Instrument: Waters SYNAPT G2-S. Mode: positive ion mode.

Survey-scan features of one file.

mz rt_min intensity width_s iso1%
142.966 0.75 4.3e2 20 -
185.893 0.75 2.0e2 8 -
127.956 0.75 1.7e2 5 -
190.936 0.77 2.9e2 5 -
142.960 0.77 2.7e2 14 -
194.117 0.77 2.1e2 12 -
429.234 0.77 1.8e2 4 -
150.915 0.78 2.1e2 7 -
101.964 0.78 1.9e2 16 -
219.057 0.78 1.6e2 7 -
117.936 0.78 1.3e2 8 -
309.934 0.78 1.2e2 8 -
95.975 0.79 2.5e2 8 -
176.984 0.79 1.5e2 38 -
236.936 0.79 1.5e2 11 -
278.832 0.79 1.4e2 26 -
136.922 0.79 1.3e2 17 -
140.961 0.79 1.1e2 17 -
218.868 0.81 3.1e2 7 -
133.928 0.81 1.4e2 19 -
298.834 0.81 7.7e1 8 -
209.927 0.82 3.9e2 14 -
270.885 0.82 1.7e2 13 -
183.923 0.82 1.6e2 12 -
318.793 0.82 1.6e2 8 -
175.921 0.82 1.4e2 21 -
222.958 0.82 1.4e2 9 -
155.975 0.82 1.3e2 4 -
250.899 0.82 1.3e2 8 -
184.992 0.82 1.2e2 8 -
277.862 0.82 6.4e1 7 -
98.970 0.84 4.1e2 8 -
94.966 0.84 3.7e2 11 -
136.061 0.84 3.7e2 14 -
100.931 0.84 3.3e2 5 -
141.936 0.84 3.0e2 7 -
262.860 0.84 2.4e2 9 -
408.787 0.84 1.8e2 9 -
255.879 0.84 1.4e2 9 -
161.097 0.84 1.3e2 10 -
98.985 0.88 1.7e2 5 -
279.861 0.88 1.1e2 9 -
137.964 0.89 4.3e2 13 -
156.042 0.89 2.3e2 8 -
428.037 0.89 1.9e2 7 -
126.971 0.91 4.2e2 13 -
112.968 0.91 1.7e2 14 -
259.891 0.91 1.6e2 9 -
228.895 0.91 1.5e2 12 -
229.857 0.91 1.3e2 6 -
250.953 0.91 1.1e2 13 -
266.879 0.91 7.5e1 8 -
172.978 0.92 2.1e2 15 -
199.180 0.92 1.2e2 11 -
116.029 0.92 9.5e1 8 -
201.886 0.94 3.5e2 9 -
194.938 0.94 2.6e2 9 -
161.012 0.94 1.9e2 11 -
179.916 0.94 1.8e2 12 -
138.990 0.94 1.8e2 21 -
158.961 0.94 1.3e2 10 -
208.943 0.94 1.1e2 19 -
182.961 0.95 3.5e2 26 -
102.954 0.95 1.6e2 8 -
236.940 0.95 1.4e2 11 -
272.875 0.95 1.3e2 12 -
193.904 0.95 1.2e2 5 -
158.975 0.95 1.1e2 7 -
68.982 0.96 2.4e2 6 -
82.014 0.96 2.3e2 6 -
138.963 0.96 1.9e2 5 -
166.958 0.96 1.9e2 5 -
219.933 0.96 1.5e2 7 -
93.974 0.96 1.5e2 10 -
138.972 0.96 1.1e2 5 -
184.885 0.99 3.8e2 8 -
149.024 0.99 2.5e2 4 -
134.941 0.99 2.4e2 7 -
145.035 0.99 1.6e2 19 -
185.893 0.99 1.2e2 11 -
105.963 0.99 1.1e2 4 -
198.939 1.00 5.4e2 4 -
279.864 1.00 2.2e2 12 -
301.075 1.00 1.4e2 6 -
186.918 1.00 1.4e2 7 -
202.894 1.00 1.3e2 4 -
136.973 1.02 5.8e2 7 -
285.101 1.02 4.0e2 7 -
318.941 1.02 3.0e2 2 -
266.930 1.02 3.0e2 8 -
157.104 1.02 2.5e2 2 -
109.969 1.02 1.6e2 26 -
152.945 1.03 2.9e2 5 -
215.070 1.03 2.8e2 4 -
344.025 1.03 2.2e2 6 -
359.998 1.03 2.2e2 2 -
302.966 1.03 1.7e2 3 -
199.975 1.03 1.7e2 2 -
176.965 1.03 1.7e2 6 -
361.000 1.04 3.4e2 6 -
305.912 1.04 2.7e2 6 -
334.916 1.04 2.3e2 6 -
253.900 1.04 2.2e2 2 -
266.080 1.05 4.0e2 3 -
225.021 1.05 2.7e2 5 -
195.003 1.05 2.2e2 5 -
173.010 1.05 2.2e2 5 -
200.007 1.05 2.7e2 3 -
193.967 1.05 2.5e2 4 -
397.292 1.05 2.0e2 2 -
292.014 1.05 1.4e2 4 -
293.012 1.05 5.5e2 6 -
397.036 1.05 3.0e2 3 -
423.124 1.05 2.6e2 4 -
631.177 1.05 2.1e2 6 -
373.900 1.05 2.1e2 6 -
187.985 1.05 2.1e2 7 -
158.961 1.05 2.0e2 5 -
568.056 1.05 1.7e2 3 -
279.980 1.05 1.2e2 5 -
132.964 1.06 3.1e2 4 -
465.027 1.06 1.8e2 3 -
386.933 1.06 1.4e2 4 -
371.111 1.09 4.7e2 3 -
308.984 1.09 3.1e2 5 -
111.042 1.09 2.1e2 5 -
370.110 1.09 2.1e2 4 -
527.152 1.09 1.7e2 4 -
308.987 1.10 3.4e2 4 -
439.098 1.10 2.5e2 5 -
75.003 1.10 2.3e2 8 -
176.962 1.10 2.0e2 5 -
100.932 1.10 1.5e2 3 -
283.056 1.10 5.3e2 3 -
220.932 1.10 2.2e2 3 -
272.946 1.10 3.0e2 7 -
167.033 1.10 3.0e2 1 -
178.028 1.10 2.7e2 5 -
682.186 1.10 2.3e2 2 -
579.163 1.10 2.2e2 6 -
202.928 1.10 1.9e2 5 -
318.096 1.11 2.5e2 5 -
475.138 1.11 2.3e2 4 -
282.904 1.11 2.1e2 4 -
422.122 1.11 2.1e2 5 -
376.971 1.11 2.0e2 6 -
253.932 1.11 1.9e2 7 -
59.029 1.11 3.6e2 8 -
269.872 1.11 3.5e2 1 -
387.083 1.11 2.9e2 1 -
292.884 1.11 2.4e2 4 -
335.070 1.11 2.8e2 7 -
208.936 1.11 1.9e2 1 -
213.167 1.11 1.8e2 8 -
266.929 1.11 1.4e2 2 -
241.886 1.11 1.2e2 2 -
397.291 1.12 2.4e2 2 -
176.966 1.12 2.4e2 1 -
314.872 1.12 1.5e2 6 -
376.976 1.12 1.5e2 1 -
141.934 1.12 9.1e1 3 -
86.018 1.12 8.5e1 2 -
227.971 1.12 4.3e2 2 -
99.969 1.12 2.7e2 6 -
171.993 1.13 3.4e2 9 -
179.929 1.13 2.0e2 11 -
279.984 1.13 1.8e2 2 -
110.009 1.13 1.8e2 11 -
144.981 1.14 2.1e2 7 -
173.991 1.14 1.7e2 9 -
281.097 1.14 1.1e2 6 -
218.927 1.16 2.4e2 14 -
112.956 1.16 2.1e2 8 -
132.965 1.18 4.0e2 6 -
101.965 1.18 1.3e2 10 -
114.968 1.19 2.6e2 7 -
428.034 1.19 1.4e2 13 -
145.034 1.19 1.3e2 10 -
170.977 1.20 2.5e2 11 -
150.915 1.20 1.4e2 11 -
268.909 1.22 5.4e2 4 -
192.948 1.22 3.9e2 6 -
142.965 1.22 2.4e2 26 -
141.001 1.22 2.3e2 26 -
219.935 1.22 1.6e2 7 -
222.958 1.22 1.6e2 6 -
155.973 1.22 1.5e2 12 -
170.096 1.22 1.1e2 15 -
100.958 1.23 3.5e2 6 -
149.023 1.23 1.9e2 12 -
166.957 1.23 1.3e2 8 -
151.922 1.25 3.8e2 10 -
112.969 1.25 2.7e2 9 -
116.975 1.25 2.5e2 25 -
103.955 1.25 2.2e2 8 -
92.967 1.25 1.8e2 7 -
93.974 1.25 1.6e2 16 -
141.935 1.25 1.6e2 14 -
130.007 1.25 1.5e2 7 -
223.908 1.25 1.5e2 8 -
